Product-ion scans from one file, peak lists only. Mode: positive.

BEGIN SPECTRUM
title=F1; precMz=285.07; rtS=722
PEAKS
> 108.0204 9
> 133.0283 7
> 136.0154 14
> 148.0518 51
> 149.0596 41
> 151.0389 18
> 168.0569 5
> 185.0597 13
> 196.0520 4
> 197.0598 6
> 200.0833 3
> 213.0548 19
> 225.0548 3
> 227.0705 7
> 228.0784 7
> 241.0498 37
> 255.0655 3
> 256.0733 100
> 269.0447 81
END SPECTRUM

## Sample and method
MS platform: LTQ Orbitrap
Study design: Reference polyphenol standards (flavonoids) were analysed by direct infusion nanoESI with multi-stage MSn fragmentation to build spectral trees. The aim is compound differentiation and annotation, not a biological comparison.
Material: polyphenol standard compound
Extract: 75% methanol with 0.1% formic acid
Run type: standard
Title: MSn study of polyphenol standards
